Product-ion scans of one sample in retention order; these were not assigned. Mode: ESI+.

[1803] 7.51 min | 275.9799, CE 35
|| MZ || I(rel) ||
|| 186.022 || 285 ||
|| 188.105 || 251 ||
|| 204.054 || 999 ||
|| 212.135 || 154 ||
|| 213.876 || 311 ||
|| 230.090 || 628 ||
|| 232.032 || 392 ||
|| 233.246 || 160 ||
|| 234.285 || 130 ||
|| 247.195 || 161 ||
|| 248.053 || 342 ||
|| 252.809 || 142 ||
|| 257.281 || 504 ||
|| 258.048 || 463 ||

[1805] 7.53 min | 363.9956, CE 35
|| MZ || I(rel) ||
|| 151.121 || 190 ||
|| 273.957 || 761 ||
|| 275.835 || 203 ||
|| 289.194 || 269 ||
|| 299.374 || 291 ||
|| 301.995 || 263 ||
|| 303.907 || 829 ||
|| 319.962 || 752 ||
|| 323.044 || 176 ||
|| 329.172 || 282 ||
|| 336.958 || 233 ||
|| 341.676 || 250 ||
|| 346.115 || 999 ||
|| 346.948 || 394 ||

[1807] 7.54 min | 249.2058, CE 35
|| MZ || I(rel) ||
|| 101.000 || 51 ||
|| 114.974 || 321 ||
|| 117.139 || 137 ||
|| 173.062 || 999 ||
|| 175.119 || 64 ||
|| 204.992 || 43 ||
|| 230.936 || 80 ||

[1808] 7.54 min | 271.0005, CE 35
|| MZ || I(rel) ||
|| 147.178 || 174 ||
|| 175.139 || 108 ||
|| 197.185 || 149 ||
|| 211.199 || 143 ||
|| 225.214 || 117 ||
|| 229.088 || 165 ||
|| 229.965 || 999 ||
|| 235.197 || 124 ||
|| 239.010 || 119 ||
|| 243.013 || 231 ||
|| 252.255 || 237 ||
|| 253.235 || 796 ||
|| 255.136 || 129 ||
|| 261.990 || 169 ||

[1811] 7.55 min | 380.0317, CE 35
|| MZ || I(rel) ||
|| 310.006 || 37 ||
|| 311.168 || 190 ||
|| 311.962 || 999 ||

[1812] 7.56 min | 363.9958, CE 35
|| MZ || I(rel) ||
|| 230.226 || 184 ||
|| 258.036 || 264 ||
|| 274.002 || 904 ||
|| 282.042 || 184 ||
|| 291.341 || 564 ||
|| 298.160 || 286 ||
|| 299.180 || 658 ||
|| 302.135 || 592 ||
|| 304.043 || 330 ||
|| 307.675 || 179 ||
|| 320.080 || 999 ||
|| 345.387 || 294 ||
|| 346.113 || 892 ||
|| 347.231 || 441 ||

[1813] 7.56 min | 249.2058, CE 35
|| MZ || I(rel) ||
|| 101.016 || 80 ||
|| 114.957 || 332 ||
|| 117.088 || 132 ||
|| 173.110 || 999 ||
|| 174.882 || 51 ||
|| 230.962 || 87 ||

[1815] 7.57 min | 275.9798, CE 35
|| MZ || I(rel) ||
|| 186.069 || 244 ||
|| 188.228 || 186 ||
|| 203.098 || 726 ||
|| 204.042 || 574 ||
|| 212.013 || 126 ||
|| 213.984 || 303 ||
|| 215.253 || 107 ||
|| 229.902 || 999 ||
|| 231.862 || 215 ||
|| 234.089 || 90 ||
|| 235.050 || 126 ||
|| 247.923 || 229 ||
|| 257.249 || 284 ||
|| 258.151 || 505 ||

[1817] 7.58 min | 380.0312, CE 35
|| MZ || I(rel) ||
|| 311.922 || 999 ||

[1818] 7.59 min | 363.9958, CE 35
|| MZ || I(rel) ||
|| 143.079 || 180 ||
|| 229.204 || 178 ||
|| 274.020 || 625 ||
|| 291.226 || 172 ||
|| 292.042 || 208 ||
|| 302.063 || 636 ||
|| 304.021 || 561 ||
|| 317.910 || 315 ||
|| 320.001 || 620 ||
|| 327.981 || 355 ||
|| 329.071 || 184 ||
|| 334.103 || 270 ||
|| 345.086 || 289 ||
|| 346.034 || 999 ||

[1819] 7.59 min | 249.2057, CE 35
|| MZ || I(rel) ||
|| 101.009 || 59 ||
|| 114.999 || 380 ||
|| 117.118 || 149 ||
|| 173.165 || 999 ||
|| 175.187 || 81 ||
|| 230.973 || 119 ||

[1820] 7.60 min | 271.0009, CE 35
|| MZ || I(rel) ||
|| 109.076 || 171 ||
|| 147.121 || 186 ||
|| 184.051 || 94 ||
|| 211.118 || 146 ||
|| 225.168 || 83 ||
|| 226.976 || 129 ||
|| 229.213 || 261 ||
|| 230.023 || 999 ||
|| 238.107 || 80 ||
|| 239.027 || 164 ||
|| 240.000 || 94 ||
|| 247.977 || 115 ||
|| 252.308 || 227 ||
|| 253.142 || 659 ||

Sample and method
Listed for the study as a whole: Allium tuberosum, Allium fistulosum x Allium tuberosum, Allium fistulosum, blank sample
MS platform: LTQ-FT (Thermo Fisher Scientific)
Sample: cultivar: Kinumidori; organism: Allium tuberosum; tissue: leaf
Project: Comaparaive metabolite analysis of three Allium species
